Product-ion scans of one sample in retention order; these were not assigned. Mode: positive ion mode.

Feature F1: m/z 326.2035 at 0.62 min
VS, >70%: 213.123
S, 30-70%: 172.039
M, 10-30%: 70.065 / 116.069 / 146.031 / 214.129 / 228.069
W, <10%: 128.058 / 161.011 / 215.137

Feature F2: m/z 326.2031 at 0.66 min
VS, >70%: 213.122
M, 10-30%: 116.069 / 118.036 / 146.028 / 172.043 / 183.145 / 190.032 / 195.104 / 211.147
W, <10%: 261.089

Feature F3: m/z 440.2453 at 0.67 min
VS, >70%: 244.129
S, 30-70%: 183.151
M, 10-30%: 70.063 / 116.070 / 169.134 / 170.139 / 211.138 / 213.096 / 229.150 / 230.118

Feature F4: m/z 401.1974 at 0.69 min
VS, >70%: 302.134
S, 30-70%: 155.081
M, 10-30%: 149.072 / 205.085 / 243.213 / 303.142 / 314.138
W, <10%: 130.044 / 136.065 / 187.052

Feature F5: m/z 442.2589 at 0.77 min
VS, >70%: 230.114
S, 30-70%: 244.129
M, 10-30%: 213.089 / 215.142 / 229.151 / 231.112
W, <10%: 183.150 / 184.112 / 314.759 / 324.227

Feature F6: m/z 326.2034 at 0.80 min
VS, >70%: 213.121
S, 30-70%: 116.072
M, 10-30%: 70.062 / 86.097 / 110.072 / 125.076 / 188.090 / 214.132
W, <10%: 253.174 / 314.160

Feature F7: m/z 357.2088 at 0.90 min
VS, >70%: 244.127
M, 10-30%: 86.096 / 147.077 / 227.104
W, <10%: 70.063 / 130.049 / 183.149 / 199.083 / 229.155 / 258.096

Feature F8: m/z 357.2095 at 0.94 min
VS, >70%: 244.128
M, 10-30%: 70.062 / 86.094 / 130.048 / 147.074 / 183.147 / 211.141 / 227.103 / 245.128 / 247.125

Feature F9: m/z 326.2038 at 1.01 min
VS, >70%: 213.124
S, 30-70%: 190.031
M, 10-30%: 70.064 / 112.047 / 116.074 / 128.052 / 146.026 / 214.114
W, <10%: 86.092 / 119.997

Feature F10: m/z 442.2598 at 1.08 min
VS, >70%: 230.116
S, 30-70%: 231.119
M, 10-30%: 147.075 / 171.121 / 175.122 / 183.149 / 212.109 / 215.142 / 244.129 / 322.164

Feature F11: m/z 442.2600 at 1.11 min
VS, >70%: 230.113
S, 30-70%: 213.089
M, 10-30%: 70.065 / 86.093 / 173.120 / 183.147 / 185.164 / 211.139 / 244.122 / 331.173

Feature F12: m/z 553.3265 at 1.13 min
VS, >70%: 244.130
M, 10-30%: 130.044 / 136.072 / 183.140 / 197.122 / 212.105 / 229.157 / 230.191 / 245.115 / 417.140

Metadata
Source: Pseudomonas aeruginosa
Instrument: microTOF LC
Sample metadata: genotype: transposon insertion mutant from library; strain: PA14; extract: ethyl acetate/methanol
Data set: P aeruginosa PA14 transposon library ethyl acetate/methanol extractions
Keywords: proteomics
Accession: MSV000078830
